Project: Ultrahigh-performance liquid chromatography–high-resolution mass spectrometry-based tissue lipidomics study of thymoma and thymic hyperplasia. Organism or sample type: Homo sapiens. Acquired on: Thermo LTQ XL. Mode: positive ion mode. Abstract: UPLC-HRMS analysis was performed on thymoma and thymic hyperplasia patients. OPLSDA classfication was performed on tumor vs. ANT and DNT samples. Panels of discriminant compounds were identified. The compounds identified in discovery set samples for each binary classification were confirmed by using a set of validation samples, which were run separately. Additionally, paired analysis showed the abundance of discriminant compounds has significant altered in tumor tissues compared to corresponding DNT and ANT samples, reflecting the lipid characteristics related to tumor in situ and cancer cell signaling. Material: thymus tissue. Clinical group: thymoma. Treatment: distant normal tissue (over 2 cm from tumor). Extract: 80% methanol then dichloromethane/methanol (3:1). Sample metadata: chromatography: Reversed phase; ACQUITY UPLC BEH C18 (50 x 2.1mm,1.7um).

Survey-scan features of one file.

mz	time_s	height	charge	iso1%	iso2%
998.783	457	4.9e3	-	-	-
988.759	457	4.1e3	1	76	-
717.588	459	4.0e4	1	33	8
720.551	459	6.9e3	1	32	-
739.607	459	3.4e3	1	41	-
890.653	459	3.0e3	1	55	-
716.520	460	2.6e4	1	35	9
762.525	460	7.1e3	1	40	-
955.762	460	2.5e3	1	63	-
159.149	461	3.3e3	-	-	-
307.054	461	2.4e3	-	-	-
786.588	462	5.1e3	-	-	-
757.619	464	5.2e3	-	-	-
812.540	466	1.5e4	1	49	11
811.600	466	2.9e3	-	-	-
710.569	467	2.5e4	1	43	16
464.371	467	5.1e3	1	25	-
838.555	467	2.9e3	1	69	-
682.538	468	2.2e4	1	40	-
742.535	468	1.4e4	1	37	9
352.247	468	2.8e3	-	-	-
461.270	468	2.6e3	-	-	-
746.565	469	4.1e3	1	47	-
634.621	469	2.7e3	-	-	-
196.792	472	6.3e3	-	-	-
196.154	472	6.2e3	-	-	-
969.739	472	2.5e3	-	-	-
836.694	474	5.5e3	1	33	-
639.213	475	1.6e4	1	50	-
615.175	475	9.4e3	1	26	-
610.137	475	6.1e3	1	54	33
537.165	475	2.8e3	-	-	-
635.541	475	2.8e3	-	-	-
612.146	476	3.4e3	-	-	-
198.685	476	3.1e3	-	-	-
152.547	476	2.9e3	-	-	-
429.308	476	2.7e3	-	-	-
611.158	477	6.3e3	-	-	-
611.149	477	4.3e3	-	-	-
198.681	477	4.2e3	-	-	-
388.340	477	2.6e3	-	-	-
638.213	478	4.5e4	-	-	-
634.537	478	7.2e3	-	-	-
191.085	478	3.2e3	-	-	-
611.203	479	7.5e3	-	-	-
661.641	479	6.8e3	-	-	-
610.230	479	5.7e3	1	40	45
606.507	479	4.2e3	1	34	-
198.678	479	4.2e3	-	-	-
610.252	479	3.8e3	-	-	-
610.121	479	2.9e3	-	-	-
722.589	479	2.7e3	-	-	-
610.258	479	2.5e3	-	-	-
610.129	479	2.4e3	-	-	-
834.678	480	3.0e3	-	-	-
944.735	481	5.4e3	1	66	-
552.532	481	4.0e3	1	49	-
429.312	481	2.7e3	-	-	-
768.587	482	1.9e4	1	44	14
660.637	482	1.5e4	-	-	-
196.791	482	6.3e3	-	-	-
584.523	483	3.2e3	-	-	-
632.522	484	1.0e4	-	-	-
795.605	484	6.1e3	1	35	-
539.455	484	3.2e3	1	52	-
117.101	484	2.4e3	-	-	-
540.532	486	1.1e4	1	41	-
997.771	486	4.2e3	-	-	-
523.598	486	4.0e3	-	-	-
660.553	487	1.1e4	1	49	-
614.188	488	3.2e3	-	-	-
794.603	490	1.4e4	-	-	-
195.122	490	1.4e4	-	-	-
566.548	490	3.4e3	1	52	-
600.518	491	5.1e4	1	27	5
572.486	491	1.4e4	-	-	-
272.937	491	2.8e3	-	-	-
818.275	491	2.5e3	1	63	-
594.580	492	1.7e4	1	32	-
1022.783	492	3.4e3	-	-	-
146.117	492	2.7e3	-	-	-
197.153	492	2.4e3	-	-	-
115.122	494	5.3e4	-	-	-
111.091	494	4.9e4	-	-	-
980.772	494	8.4e3	1	61	-
772.581	494	8.1e3	-	-	-
728.600	494	7.7e3	1	46	-
567.579	494	7.0e3	-	-	-
573.489	494	5.0e3	-	-	-
522.522	496	2.5e4	1	25	-
1023.786	496	2.6e3	-	-	-
522.595	497	1.1e4	-	-	-
518.454	497	3.0e3	-	-	-
901.712	497	2.9e3	-	-	-
834.597	498	5.6e3	1	65	-
773.585	499	4.6e3	-	-	-
900.710	500	5.5e3	-	-	-
953.745	500	2.5e3	-	-	-
548.537	501	5.5e3	-	-	-
832.236	501	3.0e3	1	63	-
269.283	502	2.0e4	-	-	-
810.597	502	8.4e3	1	54	-
294.981	502	5.6e3	-	-	-
311.330	503	3.0e4	1	13	-
708.476	503	5.9e3	-	-	-
685.434	503	4.2e3	1	45	-
196.790	504	7.4e3	-	-	-
709.487	504	5.3e3	-	-	-
952.741	504	4.2e3	-	-	-
680.507	504	3.6e3	1	44	-
808.615	504	3.1e3	-	-	-
708.583	504	2.8e3	-	-	-
663.452	506	5.6e4	1	37	7
734.524	506	5.2e3	-	-	-
607.370	506	5.0e3	1	50	-
775.550	506	3.4e3	-	-	-
429.307	506	3.0e3	-	-	-
732.491	506	2.9e3	-	-	-
551.300	507	4.6e3	-	-	-
177.130	507	3.0e3	-	-	-
752.534	507	2.5e3	-	-	-
807.613	508	5.1e3	-	-	-
777.567	508	4.6e3	-	-	-
773.534	508	3.6e3	1	67	-
587.462	508	2.5e3	-	-	-
721.504	508	2.4e3	-	-	-
764.571	509	1.6e4	1	40	10
708.537	509	1.1e4	1	53	-
731.488	509	5.1e3	-	-	-
610.539	510	5.4e4	1	28	6
709.479	510	3.9e3	-	-	-
772.608	510	3.2e3	-	-	-
551.289	510	3.1e3	-	-	-
198.672	510	2.9e3	-	-	-
663.434	510	2.9e3	-	-	-
495.239	510	2.7e3	-	-	-
735.528	510	2.5e3	-	-	-
709.551	512	3.3e3	-	-	-
129.101	512	2.6e3	-	-	-
770.603	513	3.4e4	1	41	-
115.122	515	4.9e4	-	-	-
196.785	515	6.7e3	-	-	-
824.657	515	4.8e3	-	-	-
719.603	515	4.6e3	1	51	-
142.026	515	2.6e3	-	-	-
850.673	516	4.0e3	-	-	-
143.081	517	3.5e3	-	-	-
113.107	519	6.6e4	-	-	-
472.362	520	1.7e4	1	26	-
1007.791	520	3.1e3	-	-	-
759.219	521	2.5e3	-	-	-
856.683	522	4.4e3	-	-	-
159.149	522	4.3e3	-	-	-
851.676	522	2.6e3	-	-	-
637.557	523	3.6e4	1	14	-
814.555	523	8.3e3	-	-	-
171.149	524	4.3e4	-	-	-
1000.799	524	3.2e3	1	65	-
966.794	524	3.1e3	-	-	-
583.575	525	2.0e4	1	33	-
520.506	525	6.1e3	1	34	-
852.690	525	4.0e3	-	-	-
457.434	525	2.4e3	-	-	-
734.541	527	4.9e3	-	-	-
815.560	527	3.8e3	-	-	-
239.148	527	2.4e3	-	-	-
111.091	528	4.3e4	-	-	-
734.594	528	5.8e3	-	-	-
964.778	530	1.3e4	-	-	-
731.576	530	5.4e3	-	-	-
613.477	530	3.2e3	-	-	-
731.546	530	2.7e3	-	-	-
936.746	531	6.8e3	-	-	-
753.585	531	4.1e3	1	48	-
984.805	531	2.9e3	1	67	-
801.566	532	6.4e3	1	45	-
640.620	532	4.4e3	-	-	-
792.550	532	2.7e3	1	69	-
196.790	533	6.0e3	-	-	-
610.528	533	5.4e3	-	-	-
1006.787	533	4.5e3	-	-	-
198.679	533	3.5e3	-	-	-
734.627	533	2.9e3	-	-	-
731.576	534	6.9e3	1	34	-
731.556	534	2.5e3	-	-	-
760.549	535	8.6e3	-	-	-
934.731	535	3.1e3	-	-	-
756.549	535	2.8e3	-	-	-
273.493	536	5.2e3	-	-	-
760.519	536	4.2e3	-	-	-
768.550	536	4.0e3	-	-	-
822.642	536	2.7e3	-	-	-
783.567	536	2.4e3	-	-	-
962.761	537	1.1e4	1	69	-
112.094	537	2.8e3	-	-	-
731.582	538	4.0e3	-	-	-
609.591	538	3.4e3	-	-	-
190.148	538	3.0e3	-	-	-
564.533	539	7.7e3	1	43	-
890.652	539	4.2e3	-	-	-
992.798	539	4.0e3	-	-	-
548.538	539	3.2e3	-	-	-
761.618	540	5.6e3	-	-	-
782.563	540	4.6e3	-	-	-
876.550	540	4.1e3	-	-	-
761.639	540	2.7e3	-	-	-
760.551	541	8.4e3	1	51	-
760.505	541	3.1e3	-	-	-
760.486	543	2.9e3	-	-	-
634.521	544	1.1e4	-	-	-
662.552	544	5.6e3	1	56	-
937.749	544	4.2e3	-	-	-
760.654	544	3.2e3	-	-	-
600.498	544	3.0e3	-	-	-
634.596	544	2.8e3	-	-	-
760.509	544	2.7e3	-	-	-
784.638	544	2.6e3	-	-	-
836.613	545	7.3e3	1	52	-
635.513	545	3.9e3	-	-	-
757.620	546	4.3e4	1	31	10
639.493	546	2.4e4	1	40	11
965.781	546	1.0e4	1	39	-
687.474	546	8.1e3	1	35	-
960.746	546	5.5e3	-	-	-
690.600	546	5.1e3	-	-	-
617.513	546	4.7e3	-	-	-
618.591	546	4.3e3	-	-	-
794.696	546	3.5e3	-	-	-
132.138	546	3.5e3	-	-	-
998.284	546	3.3e3	-	-	-
524.538	546	3.0e3	-	-	-
429.274	546	3.0e3	-	-	-
821.453	546	3.0e3	1	50	-
990.793	547	1.7e4	-	-	-
760.626	547	6.8e3	-	-	-
273.493	547	5.6e3	-	-	-
999.284	547	3.7e3	1	59	54
992.808	547	3.5e3	-	-	-
618.153	547	2.8e3	-	-	-
965.862	547	2.7e3	-	-	-
994.752	547	2.6e3	-	-	-
956.774	547	2.6e3	-	-	-
337.273	547	2.5e3	-	-	-
655.467	548	1.1e4	1	47	-
196.784	548	7.5e3	-	-	-
1168.062	548	5.3e3	-	-	-
783.634	548	4.6e3	-	-	-
634.591	548	4.4e3	-	-	-
634.489	548	4.0e3	1	45	-
156.149	548	2.9e3	-	-	-
662.515	548	2.8e3	-	-	-
988.777	549	6.7e3	1	92	-
634.574	549	4.0e3	-	-	-
662.523	550	3.2e3	-	-	-
124.039	550	3.2e3	-	-	-
102.129	550	2.9e3	-	-	-
227.164	550	2.5e3	-	-	-
618.514	550	2.4e3	-	-	-
991.796	551	1.0e4	-	-	-
1167.059	551	6.7e3	-	-	-
770.612	551	2.9e3	-	-	-
710.569	552	2.7e3	-	-	-
568.554	553	5.5e3	-	-	-
198.674	553	4.5e3	-	-	-
961.750	553	3.7e3	-	-	-
813.661	553	2.9e3	-	-	-
1169.065	553	2.7e3	-	-	-
196.786	554	5.8e3	-	-	-
809.649	554	5.0e3	-	-	-
1183.054	554	3.2e3	1	87	-
174.054	554	2.6e3	-	-	-
636.555	558	1.3e4	-	-	-
947.770	558	2.5e3	-	-	-
522.522	559	1.1e4	1	32	-
812.657	559	4.9e3	-	-	-
111.091	562	4.8e4	-	-	-
838.673	562	2.5e3	-	-	-
946.767	563	3.3e3	-	-	-
156.149	563	2.7e3	-	-	-
102.128	564	4.8e3	-	-	-
573.489	565	2.5e3	-	-	-
582.591	567	1.6e4	1	34	-
537.533	568	9.3e3	1	28	-
812.613	569	9.0e3	1	59	20
151.061	569	5.3e3	-	-	-
780.630	569	2.5e3	-	-	-
592.564	570	1.2e4	1	36	-
840.571	570	4.7e3	1	49	-
808.579	570	3.0e3	-	-	-
346.330	570	2.6e3	-	-	-
198.676	571	3.3e3	-	-	-
974.798	571	2.8e3	1	72	-
548.537	571	2.6e3	-	-	-
787.577	573	2.9e3	-	-	-
198.682	575	2.9e3	-	-	-
794.707	575	2.5e3	-	-	-
280.263	575	2.5e3	-	-	-
982.788	577	8.2e3	-	-	-
550.626	577	6.8e3	1	50	-
972.784	577	3.8e3	1	83	-
786.643	577	3.2e3	-	-	-
196.782	578	5.7e3	-	-	-
429.256	578	2.5e3	-	-	-
718.536	579	3.3e4	1	32	8
728.600	579	3.7e3	-	-	-
198.679	579	3.4e3	-	-	-
998.782	580	4.6e3	-	-	-
686.569	581	1.8e4	-	-	-
658.538	581	1.3e4	1	45	-
126.054	581	9.7e3	-	-	-
794.566	581	3.3e3	1	77	-
665.509	581	2.8e3	-	-	-
198.670	581	2.7e3	-	-	-
161.070	582	2.8e3	-	-	-
644.595	583	3.7e3	1	64	-
540.532	583	2.8e3	-	-	-
687.572	584	8.4e3	-	-	-
273.493	584	4.2e3	-	-	-
596.522	584	2.4e3	-	-	-
198.673	585	3.9e3	-	-	-
738.599	585	3.0e3	1	37	-
712.585	588	3.6e4	1	42	-
684.554	588	2.2e4	1	43	-
113.107	590	6.7e4	-	-	-
624.553	590	3.0e3	1	54	-
568.563	591	4.6e3	1	35	-
714.591	591	3.7e3	-	-	-
954.756	591	3.5e3	-	-	-
999.786	591	2.9e3	-	-	-
759.635	592	3.0e4	1	37	10
741.623	592	1.7e4	1	44	-
796.618	592	2.7e3	-	-	-
198.669	593	3.4e3	-	-	-
167.154	593	3.0e3	-	-	-
955.760	594	2.4e3	1	68	-
794.661	596	5.2e3	1	30	-
944.751	596	3.0e3	-	-	-
826.673	597	8.8e3	1	55	-
640.621	597	5.4e3	1	43	-
650.569	597	4.7e3	-	-	-
176.106	597	2.4e3	-	-	-
622.538	598	4.0e3	1	38	-
811.666	599	1.8e4	1	44	12
144.065	599	3.4e3	-	-	-
798.642	600	3.2e3	-	-	-
117.146	600	2.6e3	-	-	-
983.791	601	5.3e3	-	-	-
966.792	604	8.6e3	-	-	-
149.128	604	2.4e3	-	-	-
793.654	606	7.2e3	-	-	-
939.764	606	3.0e3	-	-	-
685.224	607	9.7e3	-	-	-
196.788	607	6.3e3	-	-	-
684.249	607	5.1e3	1	70	-
198.673	607	4.3e3	-	-	-
802.555	607	3.7e3	1	41	-
852.688	607	2.7e3	-	-	-
684.226	608	1.4e4	1	59	52
785.650	608	1.2e4	1	47	-
684.167	608	6.7e3	1	56	-
687.184	608	5.5e3	-	-	-
198.676	608	4.1e3	-	-	-
794.695	608	2.8e3	-	-	-
1008.804	608	2.8e3	-	-	-
684.139	608	2.5e3	-	-	-
968.801	608	2.5e3	-	-	-
171.053	609	3.4e3	-	-	-
523.598	609	2.9e3	-	-	-
685.176	610	1.0e4	-	-	-
686.174	610	7.5e3	1	44	-
196.783	610	6.3e3	-	-	-
767.638	610	5.4e3	-	-	-
685.255	610	3.1e3	-	-	-
686.255	610	3.0e3	-	-	-
816.571	610	2.6e3	-	-	-
171.303	610	2.5e3	-	-	-
744.552	611	6.3e4	-	-	-
740.262	611	6.7e3	1	69	52
746.557	611	5.0e3	-	-	-
685.151	611	3.9e3	-	-	-
812.613	612	2.1e4	1	50	17
745.618	612	1.2e4	1	42	-
684.303	612	3.2e3	-	-	-
684.124	612	2.6e3	-	-	-
686.164	612	2.6e3	-	-	-
790.557	613	6.6e4	1	40	-
684.259	613	5.5e3	1	58	-
684.144	613	5.2e3	1	70	-
690.190	613	3.9e3	1	56	-
748.582	613	3.6e3	1	46	-
112.050	613	3.2e3	-	-	-
745.554	614	1.9e4	-	-	-
688.214	615	5.1e3	-	-	-
684.267	615	3.0e3	-	-	-
429.217	618	2.4e3	-	-	-
774.597	621	7.2e3	-	-	-
792.562	621	5.2e3	-	-	-
198.678	621	3.5e3	-	-	-
303.308	621	2.5e3	-	-	-
550.626	622	6.4e3	-	-	-
